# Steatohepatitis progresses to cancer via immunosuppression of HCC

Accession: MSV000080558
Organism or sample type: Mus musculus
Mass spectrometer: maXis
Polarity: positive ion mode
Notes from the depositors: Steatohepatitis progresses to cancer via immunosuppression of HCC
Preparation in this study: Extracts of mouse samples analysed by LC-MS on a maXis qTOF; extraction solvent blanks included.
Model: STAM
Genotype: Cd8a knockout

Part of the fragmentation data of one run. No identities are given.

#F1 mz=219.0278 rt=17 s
strong (>30%): 219.0277
medium (5-30%): 84.0807 101.0584 116.0711 118.0852 129.1014 155.0801 159.0332 172.9491 175.0954 177.0594 189.1188 193.0301 201.1301 216.1382
weak (<5%): 84.0437 97.0324 102.0565 113.0795 116.9884 130.0875 159.1142 175.1232 177.0051 181.0544 195.0180 209.0316 211.1199

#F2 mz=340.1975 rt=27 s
strong (>30%): 132.1023 338.1436
medium (5-30%): 86.0952 159.0264 320.1530
weak (<5%): 97.0267 113.0721 118.0829 129.0524 133.1037 137.0634 142.0891 143.0851 164.0798 165.0531 166.0535 172.9725 176.0665 176.1090 202.9870 204.1276 213.0540 235.1131 241.0643 293.1272 302.1264 338.1013 338.1837

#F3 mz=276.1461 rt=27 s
strong (>30%): 276.1478
medium (5-30%): 85.0274 98.0592 110.1012 116.0733 128.0476 129.1035 131.0174 132.1018 144.1026 153.0500 159.0792 161.0739 173.1277 182.1204 196.1223 212.1356 216.1257 221.0989 230.1417 231.1451 248.1511 249.0332 258.1335 258.1588 259.1342 260.1476 261.1749

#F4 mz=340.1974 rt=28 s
strong (>30%): 132.1025
medium (5-30%): 86.0966 208.0662 244.1339 249.0527 338.1428
weak (<5%): 85.0302 129.1060 133.1032 134.1051 149.9972 151.0345 158.1183 159.0297 159.0913 162.0826 164.0314 178.0554 229.1226 268.1264 293.0630 293.1187 297.0314 311.0567 320.1152 320.1562 321.1150 322.1222

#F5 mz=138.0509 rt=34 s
strong (>30%): 138.0477
medium (5-30%): 96.0466 110.0318 119.0429 121.0385 121.0660 122.0698

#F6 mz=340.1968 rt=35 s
strong (>30%): 132.1033
medium (5-30%): 86.0958 133.1053 338.1358
weak (<5%): 104.1076 121.0661 121.0914 144.0686 158.0787 162.0722 163.0632 166.0859 178.0829 197.0840 198.0820 203.0127 209.1640 215.1350 221.1009 237.0804 265.0268 266.0742 286.1008 308.1248 320.0858 326.1343 338.1868 340.1927

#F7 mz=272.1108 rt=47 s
strong (>30%): 272.1141
medium (5-30%): 173.0942 182.0353 194.9511 247.1232 248.1314 255.1380 262.8788
weak (<5%): 110.0734 112.1150 112.8811 121.0749 136.0901 139.0466 145.0535 156.0837 175.9854 193.0015 195.0869 201.1261 203.0364 207.1121 215.1398 225.0934 226.1203 252.0848 261.0376 270.2689

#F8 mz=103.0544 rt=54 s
strong (>30%): 103.0539
medium (5-30%): 88.0223 94.1050 97.0350

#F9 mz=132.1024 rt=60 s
strong (>30%): 86.0959 103.0534 132.1034

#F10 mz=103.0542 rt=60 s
strong (>30%): 103.0546
medium (5-30%): 95.0485

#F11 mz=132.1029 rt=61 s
strong (>30%): 86.0956 103.0523 132.1027
medium (5-30%): 77.0046 77.0384 84.9417 84.9617 85.0883 90.9461 102.9701 104.0029 104.0574 115.0554 120.9813
weak (<5%): 79.0217

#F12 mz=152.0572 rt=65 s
strong (>30%): 152.0586
medium (5-30%): 84.9628 86.0622 104.0551 131.0251 133.0052 134.9870 135.0312 136.0361 143.1098

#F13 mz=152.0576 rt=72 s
strong (>30%): 152.0574
medium (5-30%): 110.0393 116.9847 135.0321
weak (<5%): 134.9408

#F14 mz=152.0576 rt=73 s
strong (>30%): 152.0574
medium (5-30%): 90.0130 97.0276 103.0534 134.0506 135.0281 136.0150 136.0369
weak (<5%): 142.0303

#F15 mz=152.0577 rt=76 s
strong (>30%): 152.0569
medium (5-30%): 97.0064 110.0360 135.0285 136.0471
weak (<5%): 109.0501 109.0884 128.0202 136.0159

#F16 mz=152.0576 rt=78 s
strong (>30%): 152.0569
medium (5-30%): 128.0201 135.0321
weak (<5%): 81.0710 99.9708 109.9966 116.9858 125.0033 135.0716 137.0325 148.8140 149.0322

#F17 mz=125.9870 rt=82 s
strong (>30%): 84.9581 102.9712
weak (<5%): 99.0018

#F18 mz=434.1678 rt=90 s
strong (>30%): 434.1675
medium (5-30%): 126.0565 186.0762 201.0710 272.1123 432.2849
weak (<5%): 86.0944 136.0393 148.0520 169.0992 187.1434 189.1290 204.0915 217.0813 217.1205 276.0852 305.1220 323.1555 333.1470 351.1461 388.1653 392.1930 399.1828 416.1716 417.1732 431.1714 432.2090 432.2499

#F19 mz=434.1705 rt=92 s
strong (>30%): 434.1728
medium (5-30%): 138.0568 169.0988 272.1113 416.1770
weak (<5%): 101.1123 110.0745 129.1066 146.0327 161.0939 183.1159 201.0718 203.1083 204.0829 216.1074 251.0579 254.1288 306.1229 323.1559 324.1604 346.0984 392.1811 393.1784 398.1997 406.1903 432.2183 432.2440 432.2762

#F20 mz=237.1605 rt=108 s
strong (>30%): 166.0877 220.1356 237.1611
medium (5-30%): 81.0681 84.0829 86.0980 100.0795 116.0758 120.0825 121.0630 129.1035 131.0490 146.0578 147.1114 149.0606 167.0880 168.0864 175.0854 175.1184 190.1246 199.1819 202.1375 214.1282 221.1391 231.7875
weak (<5%): 101.1057 200.1882 230.1306

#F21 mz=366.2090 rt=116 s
strong (>30%): 86.0976 110.0716 120.0827 136.0773 203.1396 229.1543 245.1512 324.1355
medium (5-30%): 86.0582 132.1053 171.1111 187.1106 188.0954 199.1431 201.1293 203.0820 223.1104 235.1208 249.1600 251.1028 277.1179 281.1517 325.1360 329.1747 347.1775 348.1799 355.1710 364.1834

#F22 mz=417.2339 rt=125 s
strong (>30%): 86.0972 116.0724 120.0825 129.1033 136.0756 171.1154 186.0883 189.1207 201.1257 215.1423 229.1557 300.1589 328.1854 415.2213 417.2377
medium (5-30%): 88.0407 126.0573 132.1052 183.0770 229.1151 243.1380 244.1302 272.1743 285.1599 304.1290 304.1580 398.2238 399.2271

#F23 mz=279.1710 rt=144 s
strong (>30%): 120.0814 279.1724
medium (5-30%): 84.0822 86.0942 121.0840 197.1306 217.1303 218.1348 233.1676 244.1651
weak (<5%): 87.0540 110.0726 114.0545 114.0906 116.0690 120.8679 124.0752 133.0358 146.0561 147.1124 175.1211 177.1105 183.1479 196.1281 237.1229 246.1825 258.1036 275.2362

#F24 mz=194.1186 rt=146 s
strong (>30%): 120.0812 194.1198
medium (5-30%): 121.0865 163.0500 182.0740
weak (<5%): 86.0987 103.0548 121.8402 133.1055 135.0431 150.1310 154.9684 177.0949 178.1475

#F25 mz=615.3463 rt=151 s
strong (>30%): 615.3435
medium (5-30%): 86.0957 101.0711 116.0684 132.0763 171.1136 186.0858 197.1260 199.1100 200.1404 212.1027 217.0683 228.1354 230.1134 242.1435 243.1117 284.1311 354.1415 355.2427 371.1735 401.2008 484.2486 485.2383 612.3033 612.3690 612.8226 613.2982 613.3723

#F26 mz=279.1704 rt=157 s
strong (>30%): 86.0952 120.0824 279.1728
medium (5-30%): 87.0996 118.0770 120.0520 121.0838 130.0899 132.1087 137.0673 137.1805 143.0764 155.1114 156.1140 183.1100 184.1392 201.1239 216.0725 218.0795 222.1358 232.0995 232.1349 236.1727 251.1965 259.1073 260.0662 261.1125 262.9482

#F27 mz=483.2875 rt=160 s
strong (>30%): 215.1401 374.2060 481.2619 483.2881
medium (5-30%): 86.0956 116.0720 120.0826 136.0768 143.1178 181.0966 185.0930 187.1091 187.1447 197.1311 213.0874 213.1257 229.1524 246.1818 294.1824 296.1258 314.1346 409.2055 417.2003 417.7089 455.7329 474.2854 474.7802 481.7648

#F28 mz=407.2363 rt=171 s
strong (>30%): 86.0975 120.0805 191.0860 298.2014 298.7021
medium (5-30%): 110.0683 116.0694 130.0853 132.1038 136.0750 143.0823 157.0993 169.1342 175.1198 183.1535 185.0924 213.1250 213.1634 215.1358 219.0748 219.1015 243.1340 247.1474 257.1519 284.1631 288.2083 365.7333 405.1754

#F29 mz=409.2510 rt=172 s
strong (>30%): 86.0978 120.0819 191.0850 298.2021 298.7051 409.2539
medium (5-30%): 121.0854 136.0759 143.0829 157.0996 166.0881 169.1357 175.1205 183.1497 185.0958 185.1674 187.1070 213.1365 219.0825 233.1638 243.1387 248.1025 261.1576 265.1251 277.1553 365.7372 407.2121 407.2393

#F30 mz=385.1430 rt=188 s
strong (>30%): 180.1028 303.1707
medium (5-30%): 116.0712 120.0822 124.0768 126.0554 181.1044 304.1726
weak (<5%): 86.0961 98.0606 138.0940 143.0002 245.1346 260.0584 269.0911 273.1260

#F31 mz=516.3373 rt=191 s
strong (>30%): 143.1200 171.1134 215.1398 385.2443 516.3431
medium (5-30%): 86.0950 104.0539 116.0725 120.0815 136.0757 162.0932 185.1675 187.1483 197.1322 213.1633 219.1369 229.1528 233.1514 284.1942 305.1461 323.0934 328.2221 346.2318 375.1764 386.2401 432.7646 498.3361 514.2489

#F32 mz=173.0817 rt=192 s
strong (>30%): 87.0442
medium (5-30%): 88.0480 155.0695 173.0794
weak (<5%): 105.0553 122.0189 131.0041 132.0053 149.9821 150.0141

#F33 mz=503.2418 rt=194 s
strong (>30%): 86.0963 229.1561 485.2278 503.2403
medium (5-30%): 120.0806 136.0759 147.1138 173.1302 183.1119 196.0865 199.1784 201.1241 213.1270 243.0804 243.1387 254.1291 261.0941 307.1921 314.2071 331.1655 427.2925 500.2051 500.2589 500.3474 501.1762 501.2612 501.3203 501.6077

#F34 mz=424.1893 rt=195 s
strong (>30%): 180.1026 303.1703
medium (5-30%): 86.0982 116.0748 120.0822 124.0763 159.0918 162.1001 303.1282 304.1746 351.2312 353.2511 369.2473 387.2534 407.2163 422.1833 422.2639 422.3017 424.1869
weak (<5%): 138.0930 157.0973 166.0885 181.1060 201.1006 266.0958 359.1292 405.2642 414.1837

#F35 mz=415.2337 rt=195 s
strong (>30%): 86.0966 159.0929 415.2289
medium (5-30%): 110.0696 120.0804 124.0749 132.0818 132.1012 136.0817 147.1160 170.0640 199.1808 211.1376 227.1202 229.1577 237.1569 250.1427 273.1300 284.2003 294.1530 301.1558 303.1656 318.1883 368.1610 386.1694 396.1547 398.2074 413.2471

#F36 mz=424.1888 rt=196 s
strong (>30%): 180.1025 303.1694 424.1851
medium (5-30%): 86.0938 116.0677 120.0785 124.0748 180.0673 181.1053 193.0983 211.1496 215.1400 217.1260 250.1110 262.1202 283.1390 303.1270 304.1726 327.1289 328.1321 333.2192 353.2474 359.1263 387.2633 388.2865 404.1765 422.1798 422.2356

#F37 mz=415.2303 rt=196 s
strong (>30%): 86.0963 116.0740 132.0966 133.0979 159.0967 160.1129 166.0863 171.1119 179.1019 193.0971 227.1190 227.1416 229.1528 250.1503 255.1182 263.1390 267.1749 271.1059 273.1241 284.1960 294.1600 368.1595 396.1606 397.2190 398.2013 412.6581 413.2305 413.2651

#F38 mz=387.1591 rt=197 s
strong (>30%): 180.1029
medium (5-30%): 120.0818 181.1057 303.1702 305.1862 306.1908
weak (<5%): 116.0705 121.0873 124.0753 126.0894 162.0949 273.1226 304.1766 385.1630

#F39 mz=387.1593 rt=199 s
strong (>30%): 180.1034
medium (5-30%): 86.0996 120.0818 134.0988 181.1046 213.1248 220.1338 237.1582 303.1670 305.1881 306.1914 385.2133
weak (<5%): 110.0737 116.0697 129.1029 132.0801 133.0344 138.0923 158.0946 180.0746 187.1209 195.1156 238.1626 241.1168 299.2048 321.2014 346.1868 371.2585

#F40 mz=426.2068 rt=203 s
strong (>30%): 180.1031 305.1857
medium (5-30%): 86.0980 116.0706 181.1085 306.1903 353.2513 371.2580 389.2646 424.1813 424.2397
weak (<5%): 106.0493 120.0820 126.0929 130.0881 131.0853 147.1131 157.0990 159.1109 182.0826 213.1531 272.2829 299.1104 314.1836 384.6976 388.2553 407.2824 426.2104

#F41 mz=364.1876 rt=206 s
strong (>30%): 239.1375 336.1960 364.1896
medium (5-30%): 82.0645 86.0951 110.0587 120.0780 151.0814 153.0977 157.1245 167.0639 183.0810 183.1156 193.1360 201.1334 206.0771 221.1291 223.1459 231.1730 251.1073 265.8968 267.1363 292.1984 329.2108 337.1662 337.1945 347.2198 362.2232

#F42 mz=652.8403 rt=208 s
strong (>30%): 86.0971 169.0980 282.1798 447.2611 593.3173 651.3401
medium (5-30%): 120.0635 120.0794 160.0962 175.1187 187.1087 187.1464 197.1347 213.1231 215.1441 229.1543 230.1188 233.1444 261.1589 282.1447 306.1755 361.2127 419.2653 593.8120 626.2750 643.8240 644.3336 649.3606

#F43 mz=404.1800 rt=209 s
strong (>30%): 86.0973 116.0727 404.1794
medium (5-30%): 120.0778 133.0634 133.0900 141.0984 160.1326 161.0596 163.0967 169.0973 185.1350 187.1376 189.1149 202.1209 203.1384 229.1544 287.1397 342.1776 352.2341 369.2437 371.2559 384.1296 385.2452 386.1656 387.2521 388.1649 388.2656

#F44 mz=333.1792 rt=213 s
strong (>30%): 236.1267 333.1804
medium (5-30%): 86.0974 95.0911 106.0527 118.0876 130.0660 146.0949 151.1157 156.0999 164.1484 167.1544 172.1231 182.0535 184.1199 197.1362 200.0723 224.1479 237.1354 258.1176 271.0595 279.1422 289.1660 311.1464 313.2170 315.1640 331.1965
weak (<5%): 209.0834

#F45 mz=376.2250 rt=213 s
strong (>30%): 120.0820 215.1241 229.1570 245.1262 374.1577
medium (5-30%): 86.0975 87.0995 104.0519 121.0859 132.1042 135.0791 144.0851 158.0434 172.0792 193.1255 208.1322 221.0802 230.1603 237.1593 239.1659 243.1196 276.1798 277.2058 293.2227 319.6755 357.2441 366.2188 374.3557

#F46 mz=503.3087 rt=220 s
strong (>30%): 86.0963 120.0814 503.3076
medium (5-30%): 136.0767 155.0839 159.1136 166.0897 175.1241 176.1107 199.1088 201.1242 204.1366 207.1149 229.1598 235.1063 240.1397 249.1434 254.2040 316.1607 339.2254 347.1123 446.2730 485.2592 494.2897 500.2964 501.2078 501.2618 501.3039

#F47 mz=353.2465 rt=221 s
strong (>30%): 227.1101 353.2466
medium (5-30%): 86.0958 145.0289 147.1184 149.1313 159.0993 161.1342 171.1147 173.0928 181.0891 197.1296 207.1208 225.1656 252.1947 263.2401 266.1867 271.1720 297.1899 299.1998 301.2153 306.2049 307.1816 315.2050 317.2237 318.2326 335.2452 346.7210

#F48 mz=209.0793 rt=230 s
strong (>30%): 209.0789
medium (5-30%): 84.9598 123.0447 125.9874 150.0681 178.0754 187.0634 195.1012

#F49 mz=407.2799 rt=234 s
strong (>30%): 145.1021 159.1144 335.2413 353.2460 354.2527 369.2398 371.2600 389.2656 405.2631 407.2778
medium (5-30%): 86.0982 116.0713 167.0887 185.1371 197.1344 211.1503 213.1636 219.1231 225.1265 227.1427 245.1552 271.1680 293.2081 351.2321 355.2310 372.2633 373.2621 387.2473

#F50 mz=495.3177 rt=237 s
strong (>30%): 213.1246
medium (5-30%): 184.0738 190.0917 214.1271 304.1583 312.1915 462.2635 480.2754
weak (<5%): 86.0953 126.0235 134.0972 169.1357 184.1371 197.1249 215.1269 283.2021 305.1685 355.2628 378.2093 380.2614 478.2943 480.2190 481.2805 493.3031 495.3202

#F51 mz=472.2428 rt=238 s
strong (>30%): 180.1029 347.1573 472.2446
medium (5-30%): 120.0831 162.0910 168.0669 181.1062 219.1391 229.1570 279.2361 303.1695 304.1803 348.1922 349.1548 353.2443 390.2295 451.1626 456.3229 457.2701 469.3059 470.2227 470.2738
weak (<5%): 126.1261 180.0750 189.1277 217.0833 299.1377 470.3510
